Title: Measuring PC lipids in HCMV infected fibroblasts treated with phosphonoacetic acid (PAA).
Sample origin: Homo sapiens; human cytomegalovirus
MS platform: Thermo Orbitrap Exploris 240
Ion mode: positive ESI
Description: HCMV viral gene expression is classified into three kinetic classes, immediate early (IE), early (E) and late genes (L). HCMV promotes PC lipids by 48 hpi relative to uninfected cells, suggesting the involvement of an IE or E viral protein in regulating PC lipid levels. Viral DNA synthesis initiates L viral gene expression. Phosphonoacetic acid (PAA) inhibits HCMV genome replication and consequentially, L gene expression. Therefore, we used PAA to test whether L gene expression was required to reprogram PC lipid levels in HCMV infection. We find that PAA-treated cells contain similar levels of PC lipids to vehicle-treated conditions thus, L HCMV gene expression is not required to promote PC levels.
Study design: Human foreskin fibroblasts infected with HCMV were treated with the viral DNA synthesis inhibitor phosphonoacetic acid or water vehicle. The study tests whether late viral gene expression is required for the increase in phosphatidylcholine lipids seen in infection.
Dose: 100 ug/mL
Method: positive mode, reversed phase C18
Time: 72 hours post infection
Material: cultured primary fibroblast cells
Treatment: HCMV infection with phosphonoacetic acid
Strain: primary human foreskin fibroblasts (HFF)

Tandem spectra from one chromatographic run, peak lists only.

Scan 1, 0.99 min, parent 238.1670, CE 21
52.970 <7%>
131.085 <17%>
132.089 <19%>
138.018 <6%>
145.150 <7%>
217.082 <7%>
238.167 <100%>

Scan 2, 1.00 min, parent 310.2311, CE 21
50.992 <15%>
67.922 <16%>
73.058 <15%>
182.844 <13%>
203.085 <100%>
207.186 <32%>
245.236 <13%>
256.081 <13%>
257.945 <16%>
310.231 <75%>

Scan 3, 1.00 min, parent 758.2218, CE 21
149.045 <5%>
159.844 <2%>
167.055 <6%>
175.207 <2%>
221.084 <5%>
225.043 <5%>
239.095 <9%>
281.051 <10%>
299.062 <33%>
341.018 <5%>
355.070 <12%>
359.029 <17%>
374.924 <2%>
415.037 <12%>
429.089 <13%>
429.514 <2%>
503.107 <10%>
556.621 <3%>
663.963 <2%>
696.439 <2%>
758.221 <100%>

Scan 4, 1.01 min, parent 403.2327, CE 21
61.003 <83%>
112.107 <88%>
115.924 <100%>
160.058 <96%>

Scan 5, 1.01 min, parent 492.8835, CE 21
102.128 <100%>
122.987 <9%>
158.964 <21%>
200.006 <8%>
242.731 <8%>
259.994 <8%>
275.310 <10%>
492.883 <13%>

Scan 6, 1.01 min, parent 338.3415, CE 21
50.534 <12%>
57.149 <13%>
72.257 <10%>
85.464 <12%>
96.045 <12%>
142.273 <11%>
208.429 <12%>
338.342 <100%>

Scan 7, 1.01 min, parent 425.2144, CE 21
64.978 <19%>
158.964 <87%>
190.920 <16%>
288.922 <30%>
425.213 <100%>

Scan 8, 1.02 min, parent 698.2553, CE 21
90.093 <11%>
162.812 <13%>
185.810 <15%>
203.085 <100%>
221.084 <25%>
225.044 <18%>
239.095 <26%>
295.103 <29%>
299.060 <12%>
324.162 <12%>
369.122 <25%>
537.560 <13%>
624.984 <14%>
698.255 <98%>

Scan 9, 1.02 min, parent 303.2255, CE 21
102.128 <52%>
168.108 <22%>
203.085 <100%>

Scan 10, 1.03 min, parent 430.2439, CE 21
98.984 <69%>
158.964 <100%>
208.953 <38%>
247.117 <35%>
256.295 <43%>
352.114 <40%>
360.030 <54%>
430.244 <100%>

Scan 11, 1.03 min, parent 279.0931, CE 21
51.903 <9%>
57.070 <26%>
61.016 <7%>
76.896 <7%>
76.974 <7%>
149.023 <100%>
167.034 <22%>
220.116 <7%>
235.108 <7%>
251.070 <8%>
279.093 <49%>

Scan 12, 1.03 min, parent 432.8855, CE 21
74.059 <51%>
97.006 <52%>
98.984 <100%>
140.083 <54%>
156.196 <56%>
195.774 <56%>

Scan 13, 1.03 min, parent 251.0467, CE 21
62.952 <14%>
83.109 <14%>
174.992 <14%>
215.809 <13%>
223.075 <22%>
249.045 <15%>
251.047 <100%>

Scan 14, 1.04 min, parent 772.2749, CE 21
173.133 <52%>
181.143 <48%>
239.096 <69%>
246.730 <45%>
322.323 <44%>
449.544 <48%>
461.318 <51%>
577.400 <49%>
698.654 <56%>
772.276 <100%>

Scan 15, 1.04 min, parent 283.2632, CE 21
65.889 <33%>
93.876 <34%>
128.847 <30%>
189.126 <34%>
189.135 <37%>
245.294 <27%>
283.263 <100%>

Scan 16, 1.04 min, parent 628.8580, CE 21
107.974 <16%>
203.085 <100%>
309.366 <13%>
454.111 <14%>
492.884 <17%>
549.670 <14%>
628.861 <18%>

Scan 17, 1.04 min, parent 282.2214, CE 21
90.977 <35%>
100.972 <22%>
105.926 <23%>
125.881 <20%>
161.067 <20%>
282.222 <100%>

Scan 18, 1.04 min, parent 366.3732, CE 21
84.116 <33%>
162.110 <28%>
231.111 <33%>
242.219 <30%>
366.373 <100%>

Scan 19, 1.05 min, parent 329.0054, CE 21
54.017 <67%>
56.064 <68%>
98.984 <100%>
131.938 <75%>
133.020 <68%>
183.138 <73%>
233.225 <75%>
251.034 <75%>
303.718 <75%>

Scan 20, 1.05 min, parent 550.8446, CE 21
80.948 <26%>
91.076 <13%>
184.984 <13%>
203.085 <100%>
320.284 <15%>
335.043 <15%>
550.844 <16%>

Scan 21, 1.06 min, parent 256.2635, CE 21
53.918 <1%>
56.048 <1%>
98.111 <1%>
158.162 <1%>
194.009 <9%>
203.085 <7%>
229.141 <1%>
232.743 <1%>
235.207 <2%>
256.263 <100%>

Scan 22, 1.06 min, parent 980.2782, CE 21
308.090 <59%>
343.333 <65%>
343.840 <70%>
358.054 <64%>
980.271 <100%>

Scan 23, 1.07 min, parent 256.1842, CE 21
83.014 <1%>
84.868 <1%>
88.076 <2%>
194.009 <13%>
256.184 <100%>

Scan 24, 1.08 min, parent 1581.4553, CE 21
279.855 <77%>
546.320 <84%>
607.750 <85%>
689.098 <89%>
775.809 <97%>
889.147 <100%>
1434.015 <97%>

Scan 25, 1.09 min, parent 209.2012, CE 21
54.037 <2%>
57.011 <2%>
82.117 <2%>
149.023 <3%>
209.201 <100%>

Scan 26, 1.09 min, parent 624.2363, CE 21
66.997 <23%>
90.087 <27%>
211.047 <26%>
295.104 <47%>
324.953 <27%>
624.235 <100%>

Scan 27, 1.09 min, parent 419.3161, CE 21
69.954 <97%>
71.958 <86%>
224.084 <100%>
242.849 <88%>

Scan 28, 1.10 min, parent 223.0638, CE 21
100.121 <15%>
125.053 <18%>
149.024 <32%>
154.178 <16%>
162.208 <13%>
223.064 <100%>

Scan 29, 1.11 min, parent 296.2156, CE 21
68.905 <6%>
90.977 <15%>
125.107 <23%>
150.822 <5%>
174.027 <5%>
199.924 <6%>
202.090 <11%>
207.186 <39%>
296.215 <100%>

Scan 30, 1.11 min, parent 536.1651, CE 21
67.946 <14%>
76.916 <15%>
90.958 <20%>
92.936 <16%>
154.054 <15%>
203.085 <100%>
299.061 <31%>
303.126 <17%>
367.292 <15%>
415.038 <22%>
536.164 <45%>

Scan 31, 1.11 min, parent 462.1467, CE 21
69.099 <13%>
132.876 <13%>
183.174 <13%>
188.009 <13%>
203.086 <100%>
221.022 <12%>
320.960 <13%>

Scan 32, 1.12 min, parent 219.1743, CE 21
61.026 <5%>
63.909 <5%>
66.027 <6%>
85.913 <4%>
89.095 <5%>
181.952 <5%>
219.174 <100%>

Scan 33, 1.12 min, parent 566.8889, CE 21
137.075 <86%>
241.969 <100%>
483.369 <100%>
491.156 <99%>

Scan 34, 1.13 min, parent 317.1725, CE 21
59.560 <27%>
66.190 <30%>
87.135 <27%>
87.149 <28%>
95.712 <35%>
96.637 <28%>
97.471 <28%>
102.128 <100%>
103.708 <32%>
132.645 <31%>
164.592 <28%>
217.495 <28%>
239.613 <29%>
317.172 <90%>

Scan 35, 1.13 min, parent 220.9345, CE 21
90.977 <68%>
165.055 <27%>
203.086 <100%>

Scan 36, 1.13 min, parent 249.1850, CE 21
68.961 <22%>
249.184 <100%>

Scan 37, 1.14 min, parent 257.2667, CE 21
50.039 <8%>
203.085 <58%>
207.158 <8%>
237.067 <9%>
257.267 <100%>

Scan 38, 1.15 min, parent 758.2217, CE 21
82.923 <2%>
136.138 <2%>
149.044 <5%>
167.056 <3%>
213.265 <2%>
221.084 <6%>
225.043 <7%>
239.095 <6%>
241.001 <2%>
281.050 <15%>
295.104 <3%>
299.062 <33%>
341.018 <6%>
344.976 <4%>
355.070 <13%>
359.029 <21%>
384.282 <2%>
415.036 <16%>
429.088 <12%>
466.356 <2%>
503.109 <13%>
755.636 <3%>
758.221 <100%>

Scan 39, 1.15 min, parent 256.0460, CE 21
84.085 <7%>
194.009 <77%>
203.085 <53%>
208.083 <8%>
256.046 <100%>

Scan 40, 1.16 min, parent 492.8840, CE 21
56.893 <7%>
102.128 <100%>
158.964 <19%>
158.972 <8%>
202.078 <49%>
203.085 <13%>
282.854 <7%>
463.767 <8%>

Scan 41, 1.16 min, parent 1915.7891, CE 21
185.592 <21%>
202.078 <100%>
203.084 <27%>
206.700 <16%>
217.577 <17%>
311.418 <19%>
319.089 <19%>
320.883 <24%>
453.067 <18%>
746.481 <19%>
901.493 <18%>
1399.234 <24%>

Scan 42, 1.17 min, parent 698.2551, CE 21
202.077 <87%>
221.084 <36%>
223.212 <15%>
225.043 <28%>
239.095 <31%>
295.104 <43%>
299.062 <22%>
369.123 <35%>
411.108 <18%>
429.686 <18%>
549.069 <17%>
698.253 <100%>

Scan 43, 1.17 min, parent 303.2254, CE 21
51.895 <15%>
55.017 <15%>
55.958 <15%>
96.098 <16%>
102.128 <46%>
137.951 <13%>
178.985 <14%>
202.078 <100%>
256.140 <14%>
287.329 <14%>

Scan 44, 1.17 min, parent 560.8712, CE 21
61.911 <12%>
158.964 <22%>
173.924 <14%>
202.067 <18%>
202.078 <100%>
203.085 <18%>
455.675 <14%>

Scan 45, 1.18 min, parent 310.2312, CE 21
125.107 <36%>
202.078 <100%>
203.085 <19%>
207.186 <44%>
261.154 <16%>
310.232 <90%>

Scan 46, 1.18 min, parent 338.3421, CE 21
70.081 <9%>
87.023 <11%>
87.026 <10%>
106.015 <9%>
202.078 <67%>
203.084 <11%>
313.688 <10%>
338.342 <100%>

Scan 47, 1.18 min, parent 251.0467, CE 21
94.997 <13%>
98.984 <18%>
102.937 <14%>
202.078 <100%>
203.084 <15%>
251.047 <95%>

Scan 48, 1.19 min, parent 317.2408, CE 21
202.077 <100%>
245.974 <14%>
261.232 <17%>
297.870 <14%>

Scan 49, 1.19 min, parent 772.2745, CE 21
113.915 <80%>
114.136 <99%>
151.994 <94%>
232.935 <100%>
248.751 <100%>
286.732 <91%>
327.705 <97%>
407.986 <94%>
497.703 <89%>
579.195 <87%>

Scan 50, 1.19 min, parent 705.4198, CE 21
84.914 <12%>
162.041 <16%>
202.078 <100%>
215.219 <14%>
284.183 <13%>
339.061 <12%>
511.170 <16%>
568.526 <14%>
625.010 <15%>

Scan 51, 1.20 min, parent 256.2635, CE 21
124.853 <1%>
194.009 <8%>
256.263 <100%>
